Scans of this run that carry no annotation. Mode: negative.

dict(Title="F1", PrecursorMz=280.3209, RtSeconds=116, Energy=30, peak_mz=[70.0569, 70.0617, 262.2250], I=[100, 61, 43])

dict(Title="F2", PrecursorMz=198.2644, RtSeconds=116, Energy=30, peak_mz=[71.5868, 74.3952, 100.8223, 115.7575, 119.4019, 134.0959, 149.5342, 158.7754], I=[47, 45, 49, 50, 41, 100, 47, 46])

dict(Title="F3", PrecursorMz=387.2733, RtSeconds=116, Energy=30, peak_mz=[141.5302, 199.5560, 217.2114], I=[36, 100, 37])

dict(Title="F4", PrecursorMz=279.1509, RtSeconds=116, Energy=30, peak_mz=[279.1584, 279.2315], I=[1, 100])

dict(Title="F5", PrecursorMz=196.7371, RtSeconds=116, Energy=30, peak_mz=[72.9695, 74.2575, 84.0319, 93.1577, 93.6135, 115.7386, 149.4649, 179.7392], I=[100, 86, 89, 83, 88, 100, 99, 97])

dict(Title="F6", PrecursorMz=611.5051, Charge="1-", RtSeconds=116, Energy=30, peak_mz=[279.2315], I=[100])

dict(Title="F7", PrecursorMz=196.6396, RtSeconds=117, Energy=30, peak_mz=[135.7599], I=[100])

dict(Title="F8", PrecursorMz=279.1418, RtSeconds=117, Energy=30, peak_mz=[279.2315, 279.3058], I=[100, 1])

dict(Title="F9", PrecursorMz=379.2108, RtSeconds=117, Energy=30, peak_mz=[78.9640, 96.9746, 98.9702, 279.2316, 280.2346, 281.2378], I=[4, 1, 63, 100, 7, 11])

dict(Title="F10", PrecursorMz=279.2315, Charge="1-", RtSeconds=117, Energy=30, peak_mz=[279.1364, 279.2315, 279.3054], I=[1, 100, 1])

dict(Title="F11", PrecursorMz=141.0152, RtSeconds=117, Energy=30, peak_mz=[98.2347, 107.2014, 110.0105, 135.2005], I=[74, 78, 76, 100])

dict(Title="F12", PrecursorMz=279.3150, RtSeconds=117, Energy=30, peak_mz=[261.2214], I=[100])

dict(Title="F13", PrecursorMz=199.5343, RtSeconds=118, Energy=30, peak_mz=[99.9357, 112.1512, 119.8929], I=[94, 95, 100])

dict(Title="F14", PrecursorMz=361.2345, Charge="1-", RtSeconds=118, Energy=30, peak_mz=[279.2316, 361.2343], I=[100, 15])

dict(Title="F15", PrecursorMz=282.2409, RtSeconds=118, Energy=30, peak_mz=[246.0323, 282.2406], I=[1, 100])

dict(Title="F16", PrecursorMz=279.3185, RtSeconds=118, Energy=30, peak_mz=[198.1331], I=[100])

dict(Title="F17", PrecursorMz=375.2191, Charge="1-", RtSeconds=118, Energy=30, peak_mz=[253.2164, 279.2316, 279.3037], I=[3, 100, 1])

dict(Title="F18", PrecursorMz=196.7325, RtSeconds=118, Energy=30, peak_mz=[88.0987, 101.0968, 106.2247, 137.5191, 147.4709], I=[88, 92, 100, 92, 85])

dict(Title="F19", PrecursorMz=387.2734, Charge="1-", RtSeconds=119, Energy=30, peak_mz=[77.1014, 118.9670, 244.9456, 304.2052, 333.6600], I=[44, 49, 48, 100, 49])

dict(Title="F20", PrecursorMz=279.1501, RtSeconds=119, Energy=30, peak_mz=[279.1413, 279.2316, 279.3042], I=[1, 100, 1])

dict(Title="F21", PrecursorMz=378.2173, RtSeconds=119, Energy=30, peak_mz=[72.2432, 198.7102, 224.9173, 279.2318, 280.2349], I=[2, 7, 2, 33, 100])

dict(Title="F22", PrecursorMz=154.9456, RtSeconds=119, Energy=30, peak_mz=[154.9456], I=[100])

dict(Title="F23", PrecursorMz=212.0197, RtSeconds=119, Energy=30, peak_mz=[92.0488, 134.0263, 136.0421, 140.9996, 146.0957, 148.1115, 156.0108], I=[28, 5, 24, 35, 45, 100, 25])

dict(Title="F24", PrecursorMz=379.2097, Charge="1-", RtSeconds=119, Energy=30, peak_mz=[98.9702, 103.1073, 188.1261, 211.7651, 279.2317, 279.2661, 280.2359, 281.2375, 304.2088, 314.8723], I=[69, 3, 2, 3, 100, 4, 5, 10, 3, 3])

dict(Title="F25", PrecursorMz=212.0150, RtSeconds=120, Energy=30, peak_mz=[92.0489, 134.0263, 136.0421, 140.9998, 146.0957, 148.1114, 156.0107], I=[30, 6, 25, 33, 47, 100, 21])

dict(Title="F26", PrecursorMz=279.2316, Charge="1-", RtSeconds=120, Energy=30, peak_mz=[279.2316], I=[100])

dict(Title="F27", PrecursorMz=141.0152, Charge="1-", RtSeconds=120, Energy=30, peak_mz=[92.5364, 141.0180], I=[66, 100])

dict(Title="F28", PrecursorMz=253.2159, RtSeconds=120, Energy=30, peak_mz=[93.9011, 253.2160], I=[1, 100])

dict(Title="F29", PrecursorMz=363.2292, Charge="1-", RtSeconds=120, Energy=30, peak_mz=[134.1340, 180.8098, 235.8824, 244.0060, 280.8990, 281.2378, 301.2127, 304.1944, 333.2026], I=[46, 41, 39, 39, 45, 100, 50, 51, 49])

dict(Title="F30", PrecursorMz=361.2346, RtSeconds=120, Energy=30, peak_mz=[279.2316, 361.2341], I=[100, 14])

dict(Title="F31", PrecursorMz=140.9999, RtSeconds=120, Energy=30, peak_mz=[71.3667, 76.2567, 88.7674], I=[100, 100, 100])

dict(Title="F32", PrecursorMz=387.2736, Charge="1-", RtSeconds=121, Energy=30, peak_mz=[96.9849, 270.9573, 309.1561, 355.4255], I=[89, 100, 90, 95])

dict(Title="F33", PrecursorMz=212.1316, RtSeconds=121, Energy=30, peak_mz=[92.0488, 134.0263, 136.0420, 140.9998, 146.0957, 148.1115, 156.0108], I=[33, 5, 24, 33, 47, 100, 22])

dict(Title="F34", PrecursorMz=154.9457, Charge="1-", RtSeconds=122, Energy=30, peak_mz=[154.9076, 154.9457], I=[1, 100])

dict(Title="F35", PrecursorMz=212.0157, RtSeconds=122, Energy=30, peak_mz=[92.0488, 134.0266, 136.0421, 140.9998, 146.0959, 148.1115, 156.0108, 212.0149], I=[30, 5, 20, 31, 52, 100, 24, 6])

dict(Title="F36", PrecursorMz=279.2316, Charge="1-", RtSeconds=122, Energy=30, peak_mz=[279.1577, 279.2316], I=[1, 100])

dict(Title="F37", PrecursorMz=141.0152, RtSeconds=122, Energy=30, peak_mz=[78.5590, 114.7644, 141.0187], I=[63, 60, 100])

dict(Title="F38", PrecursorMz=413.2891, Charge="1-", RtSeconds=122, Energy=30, peak_mz=[75.2244, 77.4113, 201.4042, 288.8799, 330.8911], I=[59, 49, 79, 73, 100])

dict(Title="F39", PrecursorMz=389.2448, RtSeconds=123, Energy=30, peak_mz=[76.6780, 104.3376, 128.7864, 195.3325, 197.9420, 204.7663, 251.7062, 306.6565, 318.5336, 330.9228], I=[17, 17, 18, 16, 100, 16, 16, 18, 17, 18])

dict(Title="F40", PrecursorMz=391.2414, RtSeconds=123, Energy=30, peak_mz=[89.9912, 92.9979, 203.1414, 239.2825, 305.1155, 331.2653], I=[24, 22, 37, 25, 26, 100])

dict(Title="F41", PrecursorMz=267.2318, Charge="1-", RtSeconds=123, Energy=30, peak_mz=[267.1619, 267.2317, 267.3217], I=[1, 100, 1])

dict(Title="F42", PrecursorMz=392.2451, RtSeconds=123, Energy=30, peak_mz=[78.9701, 86.0303, 175.9700, 225.1344, 247.9820, 267.7829, 300.1258, 300.3213, 328.9965], I=[83, 81, 88, 86, 83, 80, 90, 100, 89])

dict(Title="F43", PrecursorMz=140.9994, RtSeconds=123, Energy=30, peak_mz=[90.8287, 113.9514, 123.5666], I=[100, 93, 97])

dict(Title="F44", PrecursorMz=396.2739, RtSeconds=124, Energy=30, peak_mz=[90.0226, 156.9186, 225.0112, 294.7456, 304.2185], I=[70, 73, 72, 70, 100])

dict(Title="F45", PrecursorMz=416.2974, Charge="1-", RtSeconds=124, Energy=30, peak_mz=[73.9868, 146.1172, 229.9001, 287.9599, 315.8715], I=[56, 68, 60, 60, 100])

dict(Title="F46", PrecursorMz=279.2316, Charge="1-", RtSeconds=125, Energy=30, peak_mz=[279.1590, 279.2315, 279.3062], I=[1, 100, 1])

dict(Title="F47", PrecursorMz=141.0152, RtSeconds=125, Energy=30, peak_mz=[72.6003, 103.6555, 109.5791, 128.2977], I=[93, 87, 91, 100])

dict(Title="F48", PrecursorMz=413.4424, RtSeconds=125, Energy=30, peak_mz=[86.7701, 103.0067, 146.6758, 149.3736, 200.4161], I=[85, 94, 79, 80, 100])

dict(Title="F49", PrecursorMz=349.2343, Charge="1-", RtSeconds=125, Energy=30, peak_mz=[267.2317, 349.2342], I=[100, 15])

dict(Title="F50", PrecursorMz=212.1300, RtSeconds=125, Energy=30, peak_mz=[92.0489, 136.0421, 140.9999, 146.0958, 148.1115, 156.0110], I=[32, 27, 35, 52, 100, 22])

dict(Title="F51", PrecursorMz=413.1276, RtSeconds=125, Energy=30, peak_mz=[71.7916, 79.2946, 94.5946, 123.9738, 156.7800, 197.7112, 393.5898], I=[17, 20, 18, 18, 24, 100, 19])

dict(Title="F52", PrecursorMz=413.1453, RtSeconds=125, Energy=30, peak_mz=[81.9628, 117.1823, 203.1395, 240.5407, 385.1405], I=[80, 74, 96, 79, 100])

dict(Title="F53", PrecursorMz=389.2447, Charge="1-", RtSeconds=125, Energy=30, peak_mz=[90.9427, 196.9836, 318.9514, 357.6982], I=[84, 100, 100, 84])

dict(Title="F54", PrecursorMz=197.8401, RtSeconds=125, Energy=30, peak_mz=[110.0065, 132.0802, 134.0961], I=[59, 91, 100])

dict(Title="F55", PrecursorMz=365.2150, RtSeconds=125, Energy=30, peak_mz=[96.9748, 267.2318, 269.2386], I=[1, 100, 2])

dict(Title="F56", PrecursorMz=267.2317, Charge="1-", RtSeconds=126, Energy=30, peak_mz=[197.9170, 267.2318], I=[1, 100])

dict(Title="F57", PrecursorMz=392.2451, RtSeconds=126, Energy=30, peak_mz=[111.9756, 113.0309, 304.2082, 325.9915, 379.2830], I=[100, 87, 98, 91, 99])

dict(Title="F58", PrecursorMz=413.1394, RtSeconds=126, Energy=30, peak_mz=[85.0695, 113.5350, 128.2807, 168.3054, 171.5517, 197.7147, 209.2397, 209.4074, 263.1193], I=[16, 16, 17, 15, 18, 100, 16, 20, 18])

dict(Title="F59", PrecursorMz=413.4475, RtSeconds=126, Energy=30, peak_mz=[80.8312, 143.9196, 203.1330, 275.5204, 370.5941, 407.8730], I=[65, 70, 100, 89, 68, 75])

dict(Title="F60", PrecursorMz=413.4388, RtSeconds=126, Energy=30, peak_mz=[71.4829, 71.4881, 76.3208, 77.1792, 87.4186, 173.5223, 198.2490, 198.2697, 282.5182, 304.2224], I=[31, 30, 36, 36, 40, 35, 100, 86, 40, 50])

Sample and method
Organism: Homo sapiens
MS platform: Thermo Q Exactive Plus Orbitrap
Sample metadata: material: jejunum lumen supernatant; time: time point 8; method: CSH, negative mode; factor: Time point 8
Title: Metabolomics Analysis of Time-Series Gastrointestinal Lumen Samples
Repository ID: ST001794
